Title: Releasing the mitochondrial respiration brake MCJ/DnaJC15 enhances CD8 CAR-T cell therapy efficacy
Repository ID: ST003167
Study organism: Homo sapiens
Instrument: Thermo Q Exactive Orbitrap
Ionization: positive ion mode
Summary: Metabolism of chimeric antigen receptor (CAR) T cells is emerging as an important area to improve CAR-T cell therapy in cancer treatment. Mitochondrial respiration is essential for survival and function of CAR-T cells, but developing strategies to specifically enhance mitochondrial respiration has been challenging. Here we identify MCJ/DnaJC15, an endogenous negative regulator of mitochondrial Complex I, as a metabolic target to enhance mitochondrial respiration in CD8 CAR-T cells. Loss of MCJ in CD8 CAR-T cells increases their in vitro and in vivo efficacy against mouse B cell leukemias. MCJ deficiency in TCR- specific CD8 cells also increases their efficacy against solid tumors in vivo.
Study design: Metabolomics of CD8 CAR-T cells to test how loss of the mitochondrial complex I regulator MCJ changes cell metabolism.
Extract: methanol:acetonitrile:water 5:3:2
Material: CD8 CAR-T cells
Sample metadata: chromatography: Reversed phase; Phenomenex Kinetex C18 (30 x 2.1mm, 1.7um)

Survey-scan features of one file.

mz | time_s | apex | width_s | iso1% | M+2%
171.100 | 49 | 7.1e3 | 5 | - | -
601.401 | 49 | 6.8e3 | 2 | - | -
96.056 | 49 | 6.2e3 | 2 | - | -
191.093 | 49 | 5.9e3 | 2 | - | -
122.071 | 49 | 8.8e4 | 4 | - | -
163.098 | 49 | 6.3e4 | 4 | - | -
99.055 | 49 | 5.9e4 | 4 | - | -
197.103 | 49 | 5.0e4 | 4 | - | -
85.040 | 49 | 4.4e4 | 4 | - | -
113.071 | 49 | 4.4e4 | 4 | - | -
154.098 | 49 | 4.3e4 | 4 | - | -
138.066 | 49 | 3.9e4 | 3 | - | -
110.071 | 49 | 3.2e4 | 5 | - | -
161.082 | 49 | 2.5e4 | 4 | - | -
117.066 | 49 | 2.4e4 | 4 | - | -
136.087 | 49 | 2.0e4 | 6 | - | -
150.066 | 49 | 1.7e4 | 4 | - | -
153.090 | 49 | 1.7e4 | 4 | - | -
120.056 | 49 | 1.4e4 | 4 | - | -
135.079 | 49 | 1.3e4 | 4 | - | -
141.079 | 49 | 1.2e4 | 4 | - | -
175.098 | 49 | 1.1e4 | 5 | - | -
218.104 | 49 | 1.1e4 | 3 | - | -
115.050 | 49 | 8.1e3 | 3 | - | -
196.119 | 49 | 7.8e3 | 3 | - | -
167.093 | 49 | 5.7e3 | 2 | - | -
600.468 | 50 | 7.4e4 | 1 | - | -
336.326 | 50 | 4.5e4 | 1 | - | -
152.082 | 50 | 3.8e4 | 4 | - | -
166.098 | 50 | 3.3e4 | 6 | - | -
848.558 | 50 | 2.0e4 | 2 | 69 | -
124.051 | 50 | 1.7e4 | 4 | - | -
492.364 | 50 | 1.4e4 | 2 | - | -
178.109 | 50 | 1.3e4 | 4 | - | -
176.106 | 50 | 1.1e4 | 4 | - | -
121.063 | 50 | 1.0e4 | 3 | - | -
470.351 | 50 | 9.4e3 | 2 | - | -
733.555 | 50 | 8.4e3 | 4 | - | -
159.077 | 50 | 7.2e3 | 2 | - | -
200.093 | 50 | 7.1e3 | 2 | - | -
174.090 | 50 | 6.8e3 | 2 | - | -
135.067 | 50 | 6.5e3 | 2 | - | -
126.066 | 50 | 6.1e3 | 2 | - | -
468.389 | 50 | 1.0e5 | 2 | - | -
512.416 | 50 | 8.8e4 | 2 | - | -
380.337 | 50 | 7.2e4 | 1 | - | -
556.442 | 50 | 6.2e4 | 1 | - | -
363.311 | 50 | 4.1e4 | 1 | - | -
341.266 | 50 | 2.9e4 | 2 | - | -
385.293 | 50 | 2.4e4 | 1 | - | -
782.519 | 50 | 2.4e4 | 1 | 60 | -
826.544 | 50 | 2.2e4 | 2 | 89 | -
804.531 | 50 | 2.1e4 | 1 | 91 | -
760.506 | 50 | 2.0e4 | 3 | 96 | -
738.491 | 50 | 1.8e4 | 2 | - | -
205.109 | 50 | 7.7e3 | 3 | - | -
570.457 | 51 | 7.1e4 | 2 | - | -
614.484 | 51 | 5.1e4 | 2 | - | -
658.510 | 51 | 2.9e4 | 1 | - | -
702.537 | 51 | 2.1e4 | 2 | - | -
377.326 | 52 | 9.8e4 | 2 | - | -
355.282 | 52 | 9.7e4 | 2 | - | -
195.123 | 52 | 9.4e4 | 2 | - | -
526.431 | 52 | 7.6e4 | 2 | 32 | -
399.308 | 52 | 7.4e4 | 1 | - | -
415.282 | 52 | 6.8e4 | 1 | - | -
443.334 | 52 | 6.5e4 | 1 | - | -
144.975 | 52 | 6.0e4 | 2 | - | -
151.097 | 52 | 5.8e4 | 1 | - | -
350.327 | 52 | 5.2e4 | 1 | - | -
459.308 | 52 | 4.7e4 | 1 | - | -
450.378 | 52 | 4.7e4 | 2 | - | -
503.334 | 52 | 2.8e4 | 1 | - | -
239.149 | 52 | 2.3e4 | 2 | - | -
184.058 | 52 | 7.0e3 | 4 | - | -
144.976 | 52 | 9.4e4 | 3 | - | -
371.256 | 52 | 4.8e4 | 2 | - | -
181.026 | 52 | 8.7e3 | 3 | - | -
297.076 | 52 | 8.2e3 | 2 | - | -
785.587 | 52 | 6.8e3 | 2 | - | -
371.101 | 52 | 2.7e4 | 3 | - | -
175.034 | 52 | 1.8e4 | 9 | - | -
759.222 | 52 | 5.6e3 | 2 | - | -
354.337 | 53 | 1.4e4 | 4 | - | -
399.027 | 53 | 8.1e3 | 5 | - | -
584.473 | 53 | 6.6e4 | 3 | - | -
408.368 | 53 | 5.9e4 | 2 | - | -
452.394 | 53 | 4.1e4 | 2 | - | -
496.420 | 53 | 4.0e4 | 2 | - | -
190.946 | 53 | 8.6e3 | 8 | - | -
766.537 | 53 | 8.2e3 | 3 | - | -
371.162 | 53 | 7.4e3 | 3 | - | -
152.959 | 54 | 6.1e4 | 4 | - | -
531.407 | 54 | 6.0e4 | 2 | 38 | -
170.949 | 54 | 5.1e4 | 3 | - | -
553.389 | 54 | 4.7e4 | 2 | - | -
522.436 | 54 | 4.7e4 | 2 | - | -
94.065 | 54 | 4.2e4 | 4 | - | -
154.975 | 54 | 3.4e4 | 2 | - | -
569.363 | 54 | 3.4e4 | 3 | - | -
576.465 | 54 | 1.8e4 | 2 | - | -
343.131 | 54 | 1.8e4 | 2 | - | -
397.080 | 54 | 9.8e3 | 12 | - | -
482.312 | 54 | 1.0e5 | 4 | 35 | -
111.092 | 54 | 9.5e4 | 3 | - | -
113.107 | 54 | 9.4e4 | 2 | - | -
118.086 | 54 | 9.1e4 | 4 | - | -
86.096 | 54 | 9.0e4 | 2 | - | -
102.091 | 54 | 8.5e4 | 2 | - | -
394.289 | 54 | 8.4e4 | 4 | - | -
112.896 | 54 | 8.2e4 | 3 | - | -
479.359 | 54 | 7.5e4 | 2 | - | -
223.048 | 54 | 7.1e4 | 2 | - | -
147.091 | 54 | 6.8e4 | 2 | - | -
174.938 | 54 | 6.7e4 | 2 | - | -
115.087 | 54 | 6.5e4 | 2 | - | -
141.139 | 54 | 6.4e4 | 2 | - | -
144.992 | 54 | 6.2e4 | 3 | - | -
186.923 | 54 | 6.1e4 | 2 | - | -
114.066 | 54 | 5.7e4 | 6 | - | -
257.128 | 54 | 5.6e4 | 4 | - | -
276.871 | 54 | 5.4e4 | 2 | - | -
394.874 | 54 | 5.1e4 | 2 | - | -
108.081 | 54 | 5.1e4 | 3 | - | -
264.844 | 54 | 5.1e4 | 2 | - | -
97.076 | 54 | 4.8e4 | 4 | - | -
131.962 | 54 | 4.7e4 | 3 | - | -
193.986 | 54 | 4.6e4 | 2 | - | -
412.199 | 54 | 4.5e4 | 2 | - | -
139.087 | 54 | 4.5e4 | 2 | - | -
157.133 | 54 | 4.5e4 | 2 | - | -
123.092 | 54 | 4.4e4 | 2 | - | -
789.468 | 54 | 4.4e4 | 4 | 52 | -
321.131 | 54 | 4.3e4 | 2 | - | -
146.071 | 54 | 4.3e4 | 2 | - | -
146.118 | 54 | 4.3e4 | 2 | - | -
365.157 | 54 | 4.2e4 | 2 | - | -
252.894 | 54 | 4.2e4 | 3 | - | -
129.102 | 54 | 4.1e4 | 3 | - | -
125.071 | 54 | 4.0e4 | 4 | - | -
137.107 | 54 | 4.0e4 | 2 | - | -
426.822 | 54 | 4.0e4 | 2 | - | -
135.092 | 54 | 4.0e4 | 3 | - | -
236.921 | 54 | 3.8e4 | 3 | - | -
130.065 | 54 | 3.4e4 | 4 | - | -
141.103 | 54 | 3.4e4 | 2 | - | -
245.056 | 54 | 3.2e4 | 2 | - | -
546.822 | 54 | 3.2e4 | 2 | - | -
197.032 | 54 | 3.1e4 | 2 | - | -
409.183 | 54 | 3.0e4 | 2 | - | -
326.887 | 54 | 3.0e4 | 3 | - | -
96.922 | 54 | 2.7e4 | 5 | - | -
146.990 | 54 | 2.6e4 | 3 | - | -
356.352 | 54 | 2.6e4 | 4 | - | -
430.913 | 54 | 2.6e4 | 2 | - | -
173.107 | 54 | 2.5e4 | 2 | - | -
136.112 | 54 | 2.5e4 | 1 | - | -
271.115 | 54 | 2.4e4 | 2 | - | -
262.040 | 54 | 2.4e4 | 4 | - | -
166.951 | 54 | 2.4e4 | 3 | - | -
270.315 | 54 | 2.3e4 | 2 | - | -
434.312 | 54 | 2.3e4 | 2 | - | -
311.126 | 54 | 2.2e4 | 2 | - | -
783.571 | 54 | 2.2e4 | 2 | - | -
162.103 | 54 | 2.1e4 | 8 | - | -
220.947 | 54 | 2.0e4 | 2 | - | -
541.262 | 54 | 1.9e4 | 2 | - | -
787.605 | 54 | 1.9e4 | 2 | - | -
374.244 | 54 | 1.9e4 | 2 | - | -
144.962 | 54 | 1.9e4 | 8 | - | -
160.087 | 54 | 1.7e4 | 5 | - | -
174.149 | 54 | 1.7e4 | 6 | - | -
537.143 | 54 | 1.5e4 | 2 | - | -
310.021 | 54 | 1.5e4 | 6 | - | -
150.103 | 54 | 1.5e4 | 12 | - | -
148.935 | 54 | 1.5e4 | 8 | - | -
177.033 | 54 | 1.5e4 | 4 | - | -
175.050 | 54 | 1.5e4 | 3 | - | -
163.004 | 54 | 1.5e4 | 5 | - | -
283.012 | 54 | 1.4e4 | 4 | - | -
315.004 | 54 | 1.2e4 | 5 | - | -
189.102 | 54 | 1.2e4 | 3 | - | -
368.425 | 54 | 1.2e4 | 7 | - | -
780.552 | 54 | 1.2e4 | 5 | - | -
146.995 | 54 | 1.2e4 | 2 | - | -
318.908 | 54 | 1.2e4 | 3 | - | -
174.103 | 54 | 1.1e4 | 3 | - | -
670.610 | 55 | 1.4e4 | 8 | - | -
305.303 | 55 | 9.0e3 | 6 | - | -
312.988 | 56 | 1.2e4 | 8 | - | -
113.107 | 56 | 1.1e5 | 2 | - | -
112.896 | 56 | 9.8e4 | 2 | - | -
102.091 | 56 | 7.8e4 | 2 | - | -
146.118 | 56 | 6.7e4 | 2 | - | -
115.086 | 56 | 6.0e4 | 2 | - | -
100.076 | 56 | 5.3e4 | 2 | - | -
97.076 | 56 | 5.1e4 | 2 | - | -
369.351 | 56 | 5.0e4 | 2 | - | -
108.081 | 56 | 4.9e4 | 2 | - | -
123.092 | 56 | 4.9e4 | 2 | - | -
